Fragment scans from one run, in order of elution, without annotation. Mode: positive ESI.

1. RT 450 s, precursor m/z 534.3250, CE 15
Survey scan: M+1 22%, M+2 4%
149.0535:32
278.0937:36
316.8721:33
336.7874:37
357.2024:32
358.1096:34
358.2482:31
361.2722:41
363.9111:100
454.5380:43

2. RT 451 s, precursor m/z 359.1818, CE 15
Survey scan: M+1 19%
235.1617:10
243.8341:10
306.2072:16
308.7402:10
319.7739:14
322.8021:20
341.1627:11
341.1749:17
348.9162:11
359.1811:100

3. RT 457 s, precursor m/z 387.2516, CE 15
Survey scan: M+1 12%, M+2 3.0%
109.1008:53
119.0845:28
149.0256:35
165.0926:100
178.0943:27
189.0908:29
203.1034:27
231.1385:33
232.1409:30
319.0890:36

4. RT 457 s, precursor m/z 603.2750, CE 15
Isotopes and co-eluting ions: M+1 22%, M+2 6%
243.0740:11
345.1375:15
349.8620:12
427.2343:47
427.2476:100
428.2446:36
447.1887:11
482.4280:18
527.7007:24
603.2676:18

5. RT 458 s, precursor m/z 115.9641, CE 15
111.1524:100

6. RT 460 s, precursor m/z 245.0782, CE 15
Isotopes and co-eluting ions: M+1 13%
100.0222:68
109.1008:71
118.9701:48
124.0869:48
128.0618:54
151.0041:48
160.0762:52
161.8168:100
184.8894:58
204.1759:90

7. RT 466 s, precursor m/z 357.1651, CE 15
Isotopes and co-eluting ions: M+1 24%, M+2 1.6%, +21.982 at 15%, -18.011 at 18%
105.9950:46
119.0851:75
123.0767:51
141.9586:44
178.1072:84
187.0101:48
187.1486:85
209.8348:49
261.1790:57
299.2177:100

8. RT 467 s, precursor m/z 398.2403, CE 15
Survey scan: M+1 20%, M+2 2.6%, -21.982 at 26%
398.2403:100

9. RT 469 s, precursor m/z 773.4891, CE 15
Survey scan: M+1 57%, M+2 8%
246.8454:46
347.7898:50
350.9868:46
364.8900:51
398.2443:68
399.2568:63
446.1199:53
599.1456:47
653.4470:57
707.4023:100

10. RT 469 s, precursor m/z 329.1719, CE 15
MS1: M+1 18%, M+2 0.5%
124.0420:79
132.8754:54
139.0150:100
159.1164:54
187.9512:71
200.8419:48
210.0164:54
226.1380:92
229.1915:88
325.7187:58

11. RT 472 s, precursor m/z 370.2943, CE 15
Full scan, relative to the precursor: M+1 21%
170.0706:53
175.1043:100
253.8476:47
255.1599:60
288.8567:60
303.1593:53
309.2578:45
311.1761:70
344.2894:74
349.3511:72

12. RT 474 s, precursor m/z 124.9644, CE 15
124.0866:100

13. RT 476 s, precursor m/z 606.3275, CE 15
170.8687:15
283.2159:15
315.8288:100
355.0783:20
397.3123:18
451.8511:17
486.4529:15
491.4789:22
507.2724:14
606.3246:33

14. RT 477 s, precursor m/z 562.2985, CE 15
111.0261:42
246.8625:44
274.0704:40
283.1050:35
373.1872:46
409.3991:51
490.6962:100
519.7382:37
539.2605:74
562.2940:89

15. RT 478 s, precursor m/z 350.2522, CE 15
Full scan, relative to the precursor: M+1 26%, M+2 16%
115.0581:43
115.0942:62
147.1103:100
187.0734:47
187.1190:51
201.1573:79
205.8778:57
231.1412:45
282.1100:60
292.0719:64

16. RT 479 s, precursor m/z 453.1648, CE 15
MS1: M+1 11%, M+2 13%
184.8892:66
188.0679:84
247.0081:79
272.0943:78
281.1470:100
357.2913:74
374.6790:76
385.3502:74
413.2656:97
453.1632:90

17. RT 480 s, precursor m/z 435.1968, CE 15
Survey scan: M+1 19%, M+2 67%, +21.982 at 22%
135.0178:58
149.0275:32
225.1528:33
249.0491:36
258.8175:32
284.9036:100
329.8069:29
383.6959:38
396.9630:40
426.0460:30

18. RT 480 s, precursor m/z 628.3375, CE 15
272.8516:47
280.8605:49
360.7822:61
363.7635:49
455.3084:100
522.1525:61
549.4019:49
551.3104:77
564.1246:77
577.0819:54

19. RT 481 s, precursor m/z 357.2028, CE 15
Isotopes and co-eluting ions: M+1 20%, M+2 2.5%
122.9767:40
140.9566:36
144.9824:34
185.0517:36
235.1429:100
237.8236:36
272.8705:45
307.8501:77
319.1529:34
335.1864:36

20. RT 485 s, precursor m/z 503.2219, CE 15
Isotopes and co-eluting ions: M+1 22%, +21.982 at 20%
173.0842:22
196.8913:25
212.0972:23
243.1215:26
327.1882:100
327.1957:65
328.1923:47
424.1542:28
448.7473:31
486.2567:40

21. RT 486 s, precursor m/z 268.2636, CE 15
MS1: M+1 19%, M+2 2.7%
115.9610:56
135.1174:78
155.0862:44
172.0954:75
175.1236:100
191.0694:97
195.1146:39
268.2654:78

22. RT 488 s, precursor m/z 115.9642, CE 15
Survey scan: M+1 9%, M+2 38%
101.0523:47
103.3292:31
111.2602:100

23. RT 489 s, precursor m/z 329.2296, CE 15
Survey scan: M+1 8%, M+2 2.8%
140.8389:55
150.8553:58
218.8875:90
249.8305:48
250.0067:55
250.8598:71
267.8379:52
283.1977:100
291.1494:81
317.7281:68

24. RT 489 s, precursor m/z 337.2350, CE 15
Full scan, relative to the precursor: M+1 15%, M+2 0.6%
109.1024:21
120.8689:20
156.0428:17
204.9637:14
237.8175:13
237.8243:41
257.0311:12
297.0411:13
308.1568:24
337.2316:100

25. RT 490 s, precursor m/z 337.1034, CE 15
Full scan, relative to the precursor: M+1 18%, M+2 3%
124.8867:9
133.1308:9
137.9749:13
185.0413:9
213.1828:9
218.1090:10
236.8243:13
309.2798:12
328.7820:11
337.1039:100

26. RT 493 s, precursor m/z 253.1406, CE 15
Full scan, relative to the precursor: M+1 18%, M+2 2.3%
100.9578:35
115.9642:100
123.8828:31
130.0650:43
134.0950:31
161.1314:33
170.9041:33
171.8558:53
187.0981:33
199.1181:39

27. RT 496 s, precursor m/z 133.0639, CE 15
119.9566:72
124.9579:81
127.9352:100

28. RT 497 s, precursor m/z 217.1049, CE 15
129.0702:35
135.9259:35
135.9821:58
142.0787:47
145.0636:95
148.0870:100
177.0513:72
190.1567:33
200.0586:47
217.1057:64

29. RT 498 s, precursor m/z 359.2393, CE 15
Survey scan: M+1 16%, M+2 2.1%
141.1254:1
223.2476:5
234.9882:1
238.7656:1
261.3303:1
313.2051:1
336.3669:1
346.7475:2
351.6894:1
359.2401:100

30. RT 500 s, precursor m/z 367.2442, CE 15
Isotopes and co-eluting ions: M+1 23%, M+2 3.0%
109.0533:62
136.8775:77
188.8975:92
212.0540:73
226.8175:100
241.1064:85
255.1460:76
328.1921:85
329.2067:73
353.6549:58

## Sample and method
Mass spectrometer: Waters SYNAPT G2-S
